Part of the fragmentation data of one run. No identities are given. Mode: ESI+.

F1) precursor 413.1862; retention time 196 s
129.0698 7
135.0791 6
143.0833 8
155.0850 6
163.1165 8
169.1014 9
179.1094 6
187.1128 9
213.0711 6
223.0943 9
225.1110 10
233.1532 7
234.1447 6
238.1080 12
249.1181 6
300.2088 7
309.1273 13
315.1960 9
337.0920 6
363.1562 7
377.1874 6
397.2325 6
411.1902 9
411.2351 8
413.1816 100

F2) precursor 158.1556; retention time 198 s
102.0917 10
103.0971 1
141.0705 1
158.1547 100

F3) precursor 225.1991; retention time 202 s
100.1122 6
101.1146 1
143.1179 13
144.1208 1
225.1981 100

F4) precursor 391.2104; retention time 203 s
111.0445 11
112.0470 4
127.0797 5
135.0801 3
137.0592 4
145.0660 4
155.0686 30
156.0746 5
158.0848 4
173.0805 45
175.0790 4
245.1396 4
277.1771 5
313.1788 3
315.1875 4
373.1853 100
374.1880 31
375.1864 10
376.1990 4
389.2304 4
391.2047 7

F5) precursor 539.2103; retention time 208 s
119.0868 3
147.0798 4
169.0481 3
174.0930 3
195.0644 3
199.0966 5
211.1111 3
341.1183 3
537.2551 4
539.2105 100

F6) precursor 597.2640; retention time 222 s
121.0604 6
149.0996 4
185.1311 4
261.1265 4
263.1609 14
264.1662 5
274.1548 3
281.1736 16
285.2257 7
303.2281 4
316.1773 4
317.1722 5
337.1030 5
337.1678 8
338.1738 5
339.1899 5
343.2240 22
355.1859 4
357.2027 5
372.1499 4
455.1978 4
468.2174 4
552.2387 16
553.2452 6
569.2569 4
597.2636 100

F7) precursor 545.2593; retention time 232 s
101.0589 5
111.0452 9
112.0457 8
119.0844 5
127.0738 8
129.0532 9
130.0999 5
155.0694 41
173.0799 77
174.0824 6
183.0994 9
201.1097 9
217.1072 26
271.1559 6
287.1613 10
288.1678 8
345.1524 15
355.1844 12
373.1879 11
511.2581 5
545.2592 100

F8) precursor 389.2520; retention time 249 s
145.1025 5
149.0236 10
155.0894 5
191.0696 8
207.0687 9
215.1242 9
219.0950 7
235.0759 5
263.0892 5
271.2094 6
299.1965 7
303.1208 7
344.1554 7
387.2037 7
389.2519 100

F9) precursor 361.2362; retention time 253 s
114.9883 4
254.1374 7
323.2540 8
359.2413 100
361.2394 12

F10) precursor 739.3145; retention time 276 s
149.0968 5
355.2021 6
360.1483 4
369.1509 4
395.1718 5
421.1893 4
421.2376 5
541.2189 5
739.3126 100

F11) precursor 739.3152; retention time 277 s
245.1238 5
337.1102 4
567.2314 4
737.3977 5
739.3157 100

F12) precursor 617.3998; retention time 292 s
103.9842 6
116.9951 10
145.0235 8
149.0943 11
187.0659 7
188.0739 9
204.1101 9
205.0832 11
206.0882 13
217.0819 8
229.0769 7
245.1146 9
246.1577 21
309.2043 25
313.1725 11
329.1704 8
329.2470 5
329.9576 5
331.1868 100
332.1918 15
333.2038 56
477.9890 9
540.0131 7

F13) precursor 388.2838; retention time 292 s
121.0636 16
138.0902 4
149.0222 4
149.0953 9
291.1956 8
309.2043 100
309.2474 5
310.2081 20
311.2062 6
312.2084 4
388.2816 8

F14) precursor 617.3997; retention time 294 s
145.0233 12
159.0387 9
165.0521 9
194.1055 8
203.0647 5
205.0816 9
217.0798 8
245.1122 14
246.1584 17
309.2040 22
310.2063 7
313.1732 17
314.1870 7
329.1675 6
331.1872 100
332.1913 12
333.2037 31
334.2072 12
349.2195 6
382.1963 5
563.3093 7

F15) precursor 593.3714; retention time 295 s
149.0937 20
291.1932 3
309.2039 100
310.2082 13
325.1675 5
343.1805 3

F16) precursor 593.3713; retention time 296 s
149.0926 10
207.0999 37
208.0994 5
283.1601 6
303.1680 4
307.1578 5
307.1905 7
309.2037 100
310.2062 24
325.1788 7
343.1810 7

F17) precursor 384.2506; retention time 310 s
197.1823 27
207.0969 26
309.2027 60
310.1791 90
327.2288 100
384.2499 31

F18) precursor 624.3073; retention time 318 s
168.0048 7
269.9311 6
271.1303 8
290.9382 8
291.1551 8
291.1928 8
329.9671 6
339.1915 13
349.9656 10
351.9617 11
373.9703 7
413.9763 8
455.9769 8
477.9923 10
540.0061 11
622.0298 78
624.3077 100

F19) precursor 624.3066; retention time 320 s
289.9526 11
291.1930 25
329.9575 9
331.9608 12
357.2018 24
393.9783 14
413.9872 11
415.9778 16
455.9820 10
475.9931 11
539.9996 36
622.0317 100
624.3071 56

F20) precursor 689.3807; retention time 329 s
191.0677 77
192.0694 4
231.0986 9
311.1589 3
339.1895 10
340.1942 4
355.1604 4
357.2039 100
358.2052 16
359.2106 4
373.1726 4
379.1732 4
687.3578 4

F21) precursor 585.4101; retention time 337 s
188.1541 3
197.0978 3
254.0999 4
271.2218 4
293.2094 41
294.2183 8
299.1987 6
315.1918 15
316.1919 8
317.2093 100
318.2106 13

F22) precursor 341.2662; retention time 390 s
105.0671 9
117.0696 9
129.0686 6
131.0879 6
141.0687 7
167.0855 5
169.1052 5
171.1158 12
201.1640 9
223.1443 7
227.1769 12
241.1929 9
307.2048 8
325.2101 10
341.2654 100

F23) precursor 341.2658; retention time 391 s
105.0726 4
117.0702 3
121.0655 3
131.0851 6
133.1022 4
141.0697 5
143.0824 9
157.0992 4
169.1003 4
179.0878 3
181.0980 6
199.1442 6
259.2051 4
325.2204 10
339.2532 4
341.2658 100

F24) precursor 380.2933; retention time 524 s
301.2099 12
380.2940 100

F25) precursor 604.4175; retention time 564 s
172.0949 5
492.2953 6
604.4158 100

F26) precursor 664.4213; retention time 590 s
216.1425 10
217.1460 8
218.1375 15
449.2881 41
450.2889 9
475.3032 35
476.3046 7
664.4222 100

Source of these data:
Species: Cyanobacteria
Mass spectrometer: maXis
Study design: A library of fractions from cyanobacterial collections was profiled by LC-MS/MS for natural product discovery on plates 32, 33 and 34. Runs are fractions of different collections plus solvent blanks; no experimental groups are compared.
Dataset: Cyanobacteria Plate 32 33 34
Keywords: cyanobacterial extracts
